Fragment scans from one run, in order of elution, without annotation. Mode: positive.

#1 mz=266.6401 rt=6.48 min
strong (>30%): 124.995 139.030 240.101 245.103
medium (5-30%): 86.072 130.988 158.030 184.071 203.059 205.932 219.018 241.105 257.847 264.892

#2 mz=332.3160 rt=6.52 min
strong (>30%): 332.320
medium (5-30%): 100.989 122.080 149.060 150.067 154.940 199.088 213.990 219.988 283.092 284.302 308.146 311.187
weak (<5%): 223.063

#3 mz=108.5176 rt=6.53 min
strong (>30%): 82.039 86.007 87.002 96.010 105.015 105.030

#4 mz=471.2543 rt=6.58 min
strong (>30%): 431.218 447.186 471.255
medium (5-30%): 120.968 154.941 184.074 195.002 311.264 413.214 440.718 441.240 448.194 460.538 465.184

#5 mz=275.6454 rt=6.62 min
strong (>30%): 104.108 123.114 136.065 165.039 179.999 184.071 216.979 237.226 240.100 241.103 252.086 256.008 267.146 274.009

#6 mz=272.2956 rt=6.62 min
strong (>30%): 272.296
medium (5-30%): 240.102 256.010
weak (<5%): 95.088 148.089 177.006 180.965 181.021 228.978 237.991 243.045 253.180 254.285 255.929

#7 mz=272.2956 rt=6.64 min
strong (>30%): 272.296
medium (5-30%): 184.076
weak (<5%): 99.120 111.116 118.917 124.841 138.969 181.045 206.068 226.937 240.071 240.094 252.871 255.998

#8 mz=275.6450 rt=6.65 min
strong (>30%): 104.106 124.998 184.073 240.101 256.005 270.967 274.012
medium (5-30%): 87.048 107.089 159.031 220.975 232.893 266.127 269.010

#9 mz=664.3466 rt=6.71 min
strong (>30%): 361.273 646.329 664.349
medium (5-30%): 104.110 122.059 152.071 188.092 532.270 570.254 580.311 581.298 628.316 647.340 662.328

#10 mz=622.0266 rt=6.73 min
strong (>30%): 622.028
medium (5-30%): 177.141 212.922 316.321 333.951 361.271 455.992 540.005
weak (<5%): 272.908 393.966 475.989 476.034 478.017 619.672

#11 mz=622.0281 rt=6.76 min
strong (>30%): 361.274 622.033
medium (5-30%): 155.010 165.093 203.189 269.229 287.236 362.278 441.239 558.017 603.298 604.299 619.292
weak (<5%): 184.075

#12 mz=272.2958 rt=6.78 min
strong (>30%): 272.296
weak (<5%): 130.090 134.996 154.941 182.950 188.914 190.970 200.101 209.033 210.970 226.973 250.071 254.287 260.078

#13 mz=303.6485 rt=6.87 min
strong (>30%): 87.101 118.922 154.939 172.948 190.966 210.959 226.027 240.108 246.985 255.290 266.288 284.231 284.296 285.289

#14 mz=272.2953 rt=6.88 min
strong (>30%): 272.293
medium (5-30%): 136.931 165.011 190.965 205.127 213.071 217.188 229.093 254.289 270.326
weak (<5%): 118.908 171.021 219.975 228.980

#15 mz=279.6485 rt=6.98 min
strong (>30%): 104.108 184.073
medium (5-30%): 81.069 118.923 124.997 130.998 136.930 149.008 167.046 180.955 216.980 228.986 240.105 241.113

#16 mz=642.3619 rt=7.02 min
strong (>30%): 339.288 642.361
medium (5-30%): 188.091 220.039 286.068 304.077 340.290 624.349
weak (<5%): 184.073 206.106 268.057 558.314 606.341 607.351

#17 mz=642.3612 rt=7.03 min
strong (>30%): 339.292 340.292 642.361
medium (5-30%): 188.093 220.039 286.068 304.078 606.345 624.346
weak (<5%): 109.101 111.115 152.070 558.315 626.349

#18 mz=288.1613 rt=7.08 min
strong (>30%): 184.071 240.099 268.150 277.156 286.160
medium (5-30%): 97.099 104.105 124.999 172.951 181.030 210.975 232.176 250.147 276.872

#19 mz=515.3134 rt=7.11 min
strong (>30%): 104.106 140.068 146.982 184.074 313.276 459.249 515.321
medium (5-30%): 86.099 216.979 314.278 449.204 467.202 472.774 496.345

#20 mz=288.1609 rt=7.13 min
strong (>30%): 118.918 136.929 154.942 184.075 190.958 228.982 240.099 277.155 278.130
medium (5-30%): 88.039 106.052 162.946 172.952 246.989

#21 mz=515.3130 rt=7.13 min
strong (>30%): 140.068 146.982 184.074 313.276 459.253 515.314
medium (5-30%): 190.962 208.001 210.969 459.211 467.209 478.289 502.328 508.244

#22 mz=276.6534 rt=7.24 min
strong (>30%): 95.085 97.095 104.110 122.154 131.005 136.930 149.139 162.946 165.055 181.031 184.075 216.982 221.117 268.157

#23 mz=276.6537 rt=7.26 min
strong (>30%): 85.101 104.108 136.934 137.100 149.015 154.941 163.127 179.099 190.959 198.971 212.237 220.129 221.127 273.007

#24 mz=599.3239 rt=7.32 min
strong (>30%): 339.289
medium (5-30%): 104.106 155.012 261.037 340.293 563.316 581.310 582.312
weak (<5%): 111.115 265.254 266.260 313.155 599.315

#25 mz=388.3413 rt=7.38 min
strong (>30%): 129.091 388.344
medium (5-30%): 130.092
weak (<5%): 120.013 179.974 180.111 282.247 347.123 353.271 357.106

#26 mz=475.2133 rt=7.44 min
strong (>30%): 339.290 475.216
medium (5-30%): 136.932 216.064 308.295 339.229
weak (<5%): 95.086 121.099 135.116 210.968 228.985 247.252 265.254 357.227

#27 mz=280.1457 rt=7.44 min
strong (>30%): 136.931 154.941 172.953 228.976 246.990 269.140
medium (5-30%): 118.921 184.067 190.962 208.971 210.967 260.132 269.078 280.144

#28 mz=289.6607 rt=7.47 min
strong (>30%): 83.085 184.075 240.100 256.007 281.156
medium (5-30%): 104.098 121.102 131.002 209.920 213.083 222.072 241.099 252.952 274.044

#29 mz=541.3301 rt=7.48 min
strong (>30%): 104.107 485.265 541.332
medium (5-30%): 86.097 146.983 184.072 339.292 486.272 504.351
weak (<5%): 105.110 198.969 475.218 504.285 505.346

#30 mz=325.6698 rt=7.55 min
strong (>30%): 167.045 223.025 228.982 266.121 281.165 290.166 297.071
medium (5-30%): 79.051 184.196 198.979 284.271 285.187 290.134 308.870

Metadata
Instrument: maXis
Preparation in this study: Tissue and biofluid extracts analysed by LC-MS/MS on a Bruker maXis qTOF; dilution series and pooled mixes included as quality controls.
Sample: run type: pooled QC
Title: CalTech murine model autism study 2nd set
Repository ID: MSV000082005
